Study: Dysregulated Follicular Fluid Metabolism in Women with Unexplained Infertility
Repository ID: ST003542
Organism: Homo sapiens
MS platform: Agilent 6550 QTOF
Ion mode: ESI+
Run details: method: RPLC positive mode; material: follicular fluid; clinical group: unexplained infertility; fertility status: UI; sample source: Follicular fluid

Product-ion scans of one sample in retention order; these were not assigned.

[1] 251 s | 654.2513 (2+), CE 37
strong (>30%): 208.1295
medium (5-30%): 356.0879 407.0259 504.1352 555.0773 563.2114
weak (<5%): 138.0532 163.8722 180.0972 209.1333 259.0648 310.0477 376.9751 504.0938

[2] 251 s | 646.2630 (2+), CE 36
strong (>30%): 208.1299
medium (5-30%): 209.1321 340.1060 391.0508
weak (<5%): 166.0901 179.0916 180.0971 259.0695 294.0686 304.9544 347.0250

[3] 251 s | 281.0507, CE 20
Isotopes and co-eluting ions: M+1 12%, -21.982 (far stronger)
strong (>30%): 107.0832 138.9785 139.0716 151.0763 152.0217 167.0674 173.0519 174.0569 180.9715 195.1034 224.9549 240.9239 281.0487
medium (5-30%): 253.0130

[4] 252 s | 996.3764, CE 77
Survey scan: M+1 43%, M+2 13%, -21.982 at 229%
strong (>30%): 208.1299
medium (5-30%): 108.9398 132.9995 138.0520 209.1311 217.0378 218.0453 230.1095 256.9615 268.0251 360.9883
weak (<5%): 244.9897 311.0429 772.0342

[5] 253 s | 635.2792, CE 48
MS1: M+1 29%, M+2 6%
strong (>30%): 208.1302
weak (<5%): 208.1831 208.2074 259.0651

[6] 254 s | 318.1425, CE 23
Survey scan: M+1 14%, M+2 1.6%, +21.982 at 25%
strong (>30%): 208.1306
medium (5-30%): 179.0906 180.0992 209.1333
weak (<5%): 111.0430 138.0525 149.0570 166.0833 208.1846

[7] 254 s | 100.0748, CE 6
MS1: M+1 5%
strong (>30%): 100.0740
weak (<5%): 100.0186

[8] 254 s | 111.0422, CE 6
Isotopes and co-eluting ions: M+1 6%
strong (>30%): 111.0419
medium (5-30%): 111.0785
weak (<5%): 110.0586 110.0955

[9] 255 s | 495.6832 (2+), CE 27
strong (>30%): 208.1301
medium (5-30%): 151.0707 188.0659 193.0782 230.1017 262.9524 297.0157 317.0162 356.0871 376.9806 405.0072 407.0234 504.1345 555.0753

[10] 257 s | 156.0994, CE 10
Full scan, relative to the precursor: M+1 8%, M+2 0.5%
strong (>30%): 156.0997
medium (5-30%): 110.0950
weak (<5%): 100.0717 110.0710 111.1008

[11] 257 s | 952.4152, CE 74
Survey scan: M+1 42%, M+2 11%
strong (>30%): 151.0744 166.0821 203.0047 432.8149 751.9615
medium (5-30%): 195.0978 443.0032 550.9060 556.1171

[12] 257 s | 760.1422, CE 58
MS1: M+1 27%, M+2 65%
strong (>30%): 208.1292
medium (5-30%): 179.0914 180.0992
weak (<5%): 166.0831 362.1033 408.9830

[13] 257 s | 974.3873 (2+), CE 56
strong (>30%): 208.1293 230.1123 555.0798
medium (5-30%): 140.0673 209.1421 297.0156 391.0470 406.9348 409.0292 485.0709 504.1400 507.1166 676.8764 857.1075

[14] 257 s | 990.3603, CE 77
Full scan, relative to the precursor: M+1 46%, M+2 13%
strong (>30%): 138.0536 208.1281 322.8592 330.9436 362.1046 405.0070 462.9407 466.8377 547.9998 789.9323
medium (5-30%): 577.0642

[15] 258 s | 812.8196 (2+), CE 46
strong (>30%): 208.1273 230.1114 389.9871 395.9952 412.1436 457.1889 478.0714 526.1198 563.2191 694.0819 702.2194 724.0623 821.1656 854.0629

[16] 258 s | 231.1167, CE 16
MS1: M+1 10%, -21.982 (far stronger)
strong (>30%): 203.0076 231.1157
medium (5-30%): 111.0430 116.9900 123.0412 139.0347 143.0863 149.0566 157.0002 173.0777 175.0110 201.0734
weak (<5%): 131.9454 133.0718

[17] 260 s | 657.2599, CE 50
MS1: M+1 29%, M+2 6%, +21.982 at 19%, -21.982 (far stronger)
strong (>30%): 173.0545 208.1310
medium (5-30%): 132.9965 143.0357 180.0979 209.1327 230.1114 237.0260 246.0705 294.0651 298.0188 310.0418 314.9504 356.0815

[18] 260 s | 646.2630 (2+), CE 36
strong (>30%): 208.1299
medium (5-30%): 340.1109 391.0489
weak (<5%): 179.0916 180.0998 209.1330 259.0707 391.0812 488.1610 547.2305

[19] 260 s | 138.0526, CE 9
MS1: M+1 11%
strong (>30%): 111.0423 138.0519
weak (<5%): 109.0611 109.0965 110.1025 111.0803 112.0477 119.0248 121.0363 121.0470

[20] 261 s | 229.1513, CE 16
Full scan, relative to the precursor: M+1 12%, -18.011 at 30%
strong (>30%): 142.0837 229.1510
weak (<5%): 114.0514 114.0901 116.0670 124.0738 126.0879 129.0056 129.9911 139.0379 149.0565 170.0783 201.0730 203.0044

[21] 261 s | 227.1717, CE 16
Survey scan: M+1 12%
strong (>30%): 114.0896 227.1721
medium (5-30%): 113.1051 142.0832 209.1599
weak (<5%): 109.0636 112.9712 115.0733 115.0925 120.9805 123.0800 124.0728 133.0980 210.1629

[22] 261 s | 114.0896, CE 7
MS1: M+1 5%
strong (>30%): 114.0893
weak (<5%): 113.9581 114.0594 114.1254 114.1478

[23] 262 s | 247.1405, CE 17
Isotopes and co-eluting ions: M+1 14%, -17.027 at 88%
strong (>30%): 146.0575 188.0675
medium (5-30%): 118.0621 144.0780 147.0604 189.0721
weak (<5%): 113.0578 113.9742 117.0677 132.9686 145.0820 170.0551 219.1209

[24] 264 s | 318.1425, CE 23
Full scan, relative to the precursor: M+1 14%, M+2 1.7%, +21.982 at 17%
strong (>30%): 208.1302
medium (5-30%): 180.0983 209.1329
weak (<5%): 123.0407 138.0517 149.0565 166.0832 179.0896

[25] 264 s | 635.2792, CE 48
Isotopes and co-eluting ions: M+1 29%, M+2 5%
strong (>30%): 208.1295
weak (<5%): 138.0510 166.0835 180.0987 259.0691

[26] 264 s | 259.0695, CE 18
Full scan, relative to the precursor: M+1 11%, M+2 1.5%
strong (>30%): 111.0420 123.0419 131.0473 149.0565 151.0721 203.0065
medium (5-30%): 103.0519 139.0365 139.0723 167.0677 175.0123 177.0877 184.9940 231.0385

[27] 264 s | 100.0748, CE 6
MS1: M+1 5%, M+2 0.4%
strong (>30%): 100.0738

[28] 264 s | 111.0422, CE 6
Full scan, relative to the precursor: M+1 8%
strong (>30%): 111.0419
medium (5-30%): 111.0786
weak (<5%): 110.0586

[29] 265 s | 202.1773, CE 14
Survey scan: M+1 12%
strong (>30%): 102.0899 202.1768
medium (5-30%): 111.0414 123.1142 139.0372 142.9979 157.0012
weak (<5%): 112.1106 113.9582 129.0809 142.9564 147.1170 169.0935 184.9958

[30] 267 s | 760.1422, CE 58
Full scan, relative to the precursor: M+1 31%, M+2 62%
strong (>30%): 208.1296
medium (5-30%): 179.0898 180.0986
weak (<5%): 111.0412 154.9773 181.1015 207.1232 254.8166 270.0835 289.8983

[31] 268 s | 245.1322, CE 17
strong (>30%): 146.0576 188.0669 245.1320
medium (5-30%): 118.0635 144.0776 170.0552
weak (<5%): 110.9960 129.9908 145.1034 154.0717 167.1024 184.0913 193.1153 229.0393

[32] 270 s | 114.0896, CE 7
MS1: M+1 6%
strong (>30%): 114.0895
weak (<5%): 114.1472

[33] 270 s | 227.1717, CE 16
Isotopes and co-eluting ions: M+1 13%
strong (>30%): 114.0899 227.1725
medium (5-30%): 113.1051 123.0786 142.0825 209.1629
weak (<5%): 115.0724 123.1149 124.0734 127.0203 135.0431 149.0923 170.0779 181.1155

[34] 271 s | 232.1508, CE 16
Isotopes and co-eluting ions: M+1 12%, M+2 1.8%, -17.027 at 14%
strong (>30%): 144.0989 173.0764 232.1505
medium (5-30%): 102.0892 109.0996 116.9937 119.0644 132.9700 134.9666 150.9118 156.9260 174.0801 175.0321 204.0075

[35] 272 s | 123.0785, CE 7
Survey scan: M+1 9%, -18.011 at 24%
strong (>30%): 123.0786
medium (5-30%): 105.0660
weak (<5%): 107.0640 107.0810 109.0637

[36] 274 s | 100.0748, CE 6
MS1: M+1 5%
strong (>30%): 100.0739
medium (5-30%): 100.1099

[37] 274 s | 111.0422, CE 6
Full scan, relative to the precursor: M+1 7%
strong (>30%): 111.0419 111.0783
weak (<5%): 110.0659 110.0918

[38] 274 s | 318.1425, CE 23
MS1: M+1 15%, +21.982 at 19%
strong (>30%): 208.1299
medium (5-30%): 138.0531 179.0901 180.0988
weak (<5%): 149.0566 151.0724 166.0829 167.0672 209.1316

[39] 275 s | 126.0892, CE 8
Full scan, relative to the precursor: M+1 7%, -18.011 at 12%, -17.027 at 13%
strong (>30%): 126.0888
medium (5-30%): 109.0636
weak (<5%): 100.0768 102.0443 107.0795 108.0809 110.0654

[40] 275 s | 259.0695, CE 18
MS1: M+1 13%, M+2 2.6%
strong (>30%): 111.0425 123.0407 131.0469 139.0368 149.0572 151.0727 203.0054
medium (5-30%): 103.0514 150.0614 166.9862 167.0657 175.0106 177.0874 181.9820

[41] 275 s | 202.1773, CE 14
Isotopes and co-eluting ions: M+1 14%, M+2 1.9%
strong (>30%): 102.0893 202.1769
medium (5-30%): 103.0904 105.0672 111.0419 114.0885 123.1140 127.0205 142.1186 142.9973 145.1295
weak (<5%): 124.1170 128.1047 146.1136

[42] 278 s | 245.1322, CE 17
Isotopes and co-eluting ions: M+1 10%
strong (>30%): 245.1323
medium (5-30%): 102.0893 123.1140 128.0225 146.0569 188.0667
weak (<5%): 103.0919 118.0628 130.0876 144.0772 170.9418 193.1235 215.0991 222.9679

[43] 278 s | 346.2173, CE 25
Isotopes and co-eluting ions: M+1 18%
strong (>30%): 102.0898 208.1295
medium (5-30%): 123.1141 145.0457 151.0715 180.0995 209.1332
weak (<5%): 103.0928 111.0420 128.1080 166.0822 179.0916 222.0492 346.2161

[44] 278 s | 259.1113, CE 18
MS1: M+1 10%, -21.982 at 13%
strong (>30%): 123.0424 259.1112
medium (5-30%): 103.0507 111.0411 131.0468 131.0684 139.0351 149.0574 151.0722 167.0665 177.0879 203.0070 230.1078 231.0380

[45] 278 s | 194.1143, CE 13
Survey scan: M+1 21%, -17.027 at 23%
strong (>30%): 135.0415 194.1137
medium (5-30%): 107.0469 129.0334 136.0484 136.0707 138.0638
weak (<5%): 109.0977 112.1105 118.9883 123.1117 136.9902 137.0925 166.1179

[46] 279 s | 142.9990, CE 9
strong (>30%): 103.0530 103.9529 115.0515 116.0533 126.0872 127.0206 127.0547 128.0601 129.0636 130.0749
medium (5-30%): 110.0075 116.0683

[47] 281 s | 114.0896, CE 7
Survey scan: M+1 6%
strong (>30%): 114.0899
weak (<5%): 114.1294 114.1467

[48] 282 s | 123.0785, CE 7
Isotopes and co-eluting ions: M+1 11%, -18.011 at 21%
strong (>30%): 123.0785
medium (5-30%): 109.0621
weak (<5%): 105.0673 107.0834 108.0547

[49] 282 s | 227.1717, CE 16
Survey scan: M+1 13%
strong (>30%): 114.0892 227.1711
medium (5-30%): 113.1045 115.0912 127.0094 127.0192 142.0824 209.0495 209.1599
weak (<5%): 114.0512 123.0787 130.0832 147.1154 169.0128

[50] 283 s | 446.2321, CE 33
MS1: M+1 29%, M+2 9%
strong (>30%): 102.0896 123.1146
medium (5-30%): 101.0210 103.0925 128.1025 145.0473
weak (<5%): 124.1182

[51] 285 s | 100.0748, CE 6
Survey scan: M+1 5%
strong (>30%): 100.0739
weak (<5%): 100.1094

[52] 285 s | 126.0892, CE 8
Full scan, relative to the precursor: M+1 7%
strong (>30%): 126.0894
medium (5-30%): 109.0634
weak (<5%): 108.0767

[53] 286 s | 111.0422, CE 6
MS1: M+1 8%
strong (>30%): 111.0416
medium (5-30%): 111.0794

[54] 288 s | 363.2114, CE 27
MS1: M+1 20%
strong (>30%): 121.0626
medium (5-30%): 109.0619 143.0811 145.0969 147.1134 157.0967 163.1078 207.1134 221.1259 241.1558 267.1708 281.1836 327.1871 345.1981

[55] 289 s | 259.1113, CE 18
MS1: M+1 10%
strong (>30%): 259.1109
medium (5-30%): 123.0410 142.1201 142.9999 149.0559 151.0743 167.0666 177.0855
weak (<5%): 109.1032 115.9782 131.0472 139.0347 175.0106 181.9836

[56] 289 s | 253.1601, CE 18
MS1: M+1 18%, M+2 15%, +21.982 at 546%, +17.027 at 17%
strong (>30%): 101.0566 103.0731 107.0668 107.0833 117.0542 119.0478 133.0835 136.9271 138.9609 156.9268 167.0762 171.1103 175.1082 235.1283

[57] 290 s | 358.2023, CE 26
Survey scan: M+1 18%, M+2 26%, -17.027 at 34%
strong (>30%): 103.0374
medium (5-30%): 111.0784 113.0566 133.0831 175.0922 258.1301
weak (<5%): 102.0891 172.0791 175.0745 179.1059 189.0889 218.1322 235.1591 311.1402

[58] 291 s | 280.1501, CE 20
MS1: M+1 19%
strong (>30%): 180.0172 222.0278
medium (5-30%): 117.0568 144.0991 152.0225 178.0398 181.0202 280.1513
weak (<5%): 119.0467 119.0742 123.0787 143.0709 148.0772 223.0296

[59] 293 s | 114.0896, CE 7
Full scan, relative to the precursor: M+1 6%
strong (>30%): 114.0895
weak (<5%): 114.1292 114.1461

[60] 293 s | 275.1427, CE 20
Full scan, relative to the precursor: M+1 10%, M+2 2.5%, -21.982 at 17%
strong (>30%): 275.1432
weak (<5%): 119.0821 120.0604 121.0736 128.1052 141.0672 151.1078 159.0784 160.0816 167.0621 184.1132 218.0552 219.0336 257.0848

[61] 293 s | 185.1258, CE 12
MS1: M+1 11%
strong (>30%): 126.0891
medium (5-30%): 100.0736 125.1051 127.0926 143.1154 185.1247
weak (<5%): 127.0220

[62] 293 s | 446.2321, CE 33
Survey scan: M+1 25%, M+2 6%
strong (>30%): 102.0896
medium (5-30%): 123.1140 145.0468 169.0942
weak (<5%): 100.0457 103.0939 112.9887 115.0756 128.1049 147.0609 184.1644 202.1054 343.0075 446.2265

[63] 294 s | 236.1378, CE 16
strong (>30%): 136.0498 142.1200
medium (5-30%): 117.0530 119.0475 123.1141 137.0537 138.0473 143.1229 236.1376
weak (<5%): 103.0713 117.9862 119.9882 120.0560 178.9930

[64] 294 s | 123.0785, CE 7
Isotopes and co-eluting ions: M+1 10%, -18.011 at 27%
strong (>30%): 123.0781
medium (5-30%): 109.0624
weak (<5%): 105.0673 107.0867

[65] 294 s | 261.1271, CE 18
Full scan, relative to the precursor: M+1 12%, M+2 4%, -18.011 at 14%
strong (>30%): 261.1263
medium (5-30%): 140.1171 142.1199 143.1213 147.1150 150.0598 165.0878 166.9457 175.0833 183.0668 199.0540 202.0629 203.0600 216.1009

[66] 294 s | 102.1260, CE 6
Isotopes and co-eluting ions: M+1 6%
strong (>30%): 102.1258
medium (5-30%): 102.0896
weak (<5%): 101.0723 102.0619

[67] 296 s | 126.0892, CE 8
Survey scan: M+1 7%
strong (>30%): 126.0887
weak (<5%): 109.0640 110.0678

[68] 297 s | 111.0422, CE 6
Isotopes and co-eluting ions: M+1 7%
strong (>30%): 111.0424
medium (5-30%): 111.0786
weak (<5%): 110.0552 110.0936 110.9556

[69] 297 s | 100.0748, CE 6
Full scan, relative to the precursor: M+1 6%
strong (>30%): 100.0740

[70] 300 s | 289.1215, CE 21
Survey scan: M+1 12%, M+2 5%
strong (>30%): 289.1220
medium (5-30%): 123.1144
weak (<5%): 107.0483 121.0397 124.0434 133.0988 156.0970 158.0623 161.0608 183.1131 197.1277 209.0423 235.1425 271.1629

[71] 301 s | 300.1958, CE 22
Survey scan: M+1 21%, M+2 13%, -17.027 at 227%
strong (>30%): 133.0835 254.1012 282.0959
medium (5-30%): 107.0836 119.0817 131.0677 134.0868 161.0596 194.0805 195.0881 207.0934 243.0696 255.1047 283.0965

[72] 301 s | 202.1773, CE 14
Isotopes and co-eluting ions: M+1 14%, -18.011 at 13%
strong (>30%): 102.0895 202.1772
medium (5-30%): 103.0870 109.0637 114.9791 123.1137 124.1200 141.1245 143.0005 143.9940 161.0911 174.0712 184.0723 184.1305

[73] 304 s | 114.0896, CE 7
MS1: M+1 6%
strong (>30%): 114.0896
weak (<5%): 114.1292

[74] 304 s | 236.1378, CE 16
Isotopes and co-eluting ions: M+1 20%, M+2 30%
strong (>30%): 136.0500 142.1202 208.1294 236.1377
medium (5-30%): 123.1146 138.0501 143.1247 152.1039 180.0988
weak (<5%): 119.0452 135.0760 137.0516 166.0829 180.0717

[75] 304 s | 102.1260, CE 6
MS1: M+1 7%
strong (>30%): 102.1255
medium (5-30%): 102.0446 102.0896

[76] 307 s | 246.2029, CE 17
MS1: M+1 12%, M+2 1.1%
strong (>30%): 106.0843 146.1148 246.2024
medium (5-30%): 102.0887
weak (<5%): 104.0677 107.0867 123.1160 129.9911 140.1419 144.1017 146.0570 147.1157 187.0932 228.1939

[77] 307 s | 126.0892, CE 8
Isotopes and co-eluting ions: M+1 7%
strong (>30%): 126.0885
weak (<5%): 109.1021

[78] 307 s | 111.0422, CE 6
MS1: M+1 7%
strong (>30%): 111.0418
medium (5-30%): 111.0782
weak (<5%): 110.0586 111.1133 111.1511

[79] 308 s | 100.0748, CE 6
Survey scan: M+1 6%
strong (>30%): 100.0742
medium (5-30%): 100.0393
weak (<5%): 100.1297 100.1952

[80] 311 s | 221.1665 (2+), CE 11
strong (>30%): 102.0891 123.1141 221.1666 258.1665
medium (5-30%): 120.0557 123.0788 124.1167 128.1051 149.0204 163.0309 223.1314 259.1681 302.1925 380.2731

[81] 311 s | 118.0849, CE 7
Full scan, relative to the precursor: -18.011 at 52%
strong (>30%): 118.0841
medium (5-30%): 118.0629
weak (<5%): 117.0685 117.0886 118.1448

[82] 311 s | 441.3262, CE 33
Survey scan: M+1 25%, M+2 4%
strong (>30%): 102.0897
medium (5-30%): 123.1144 140.1406
weak (<5%): 103.0923 128.1037 441.3242

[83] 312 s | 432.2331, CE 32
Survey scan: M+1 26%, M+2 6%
strong (>30%): 105.0678 121.0623
medium (5-30%): 102.0902 103.0349 106.0699
weak (<5%): 111.0422 112.0842 119.0823 121.0972 129.0526 131.0825 141.0112 194.0932 240.0436

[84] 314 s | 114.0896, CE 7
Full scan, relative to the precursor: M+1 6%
strong (>30%): 114.0892
weak (<5%): 113.9618 114.1440

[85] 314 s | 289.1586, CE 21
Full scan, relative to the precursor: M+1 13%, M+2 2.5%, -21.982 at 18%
strong (>30%): 289.1574
medium (5-30%): 123.1138
weak (<5%): 112.0813 119.0822 146.0780 151.0731 159.1103 171.0790 179.0161 185.0883 189.1180 213.1219 231.0215 233.1252

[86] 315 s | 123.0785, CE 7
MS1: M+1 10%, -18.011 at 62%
strong (>30%): 123.0782
weak (<5%): 106.0265 107.0838 108.0542

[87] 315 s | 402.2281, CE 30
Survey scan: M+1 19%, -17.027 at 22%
strong (>30%): 103.0367
medium (5-30%): 103.0718 105.0675 133.0838 163.1078
weak (<5%): 119.0475 119.0670 121.0997 131.0669 139.0634 155.0684 175.0932 184.1652 313.1899

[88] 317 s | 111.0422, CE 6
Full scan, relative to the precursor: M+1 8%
strong (>30%): 111.0412
medium (5-30%): 111.0778
weak (<5%): 110.0084 111.3742

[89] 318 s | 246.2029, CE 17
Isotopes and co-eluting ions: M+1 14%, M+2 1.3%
strong (>30%): 106.0844 146.1149 246.2024
medium (5-30%): 102.0898 123.1139 129.9897 146.0575 188.0661 209.1240 227.1164
weak (<5%): 104.0704 159.0399 169.0866 181.1723

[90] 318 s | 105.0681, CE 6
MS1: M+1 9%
strong (>30%): 105.0679
medium (5-30%): 103.0532

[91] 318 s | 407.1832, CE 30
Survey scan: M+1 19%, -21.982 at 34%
strong (>30%): 105.0676 349.1776 407.1827
medium (5-30%): 106.0738 121.0630 121.1008 122.0656 123.0786 206.0471 229.1165 350.1812
weak (<5%): 102.0232 186.0938 232.1303
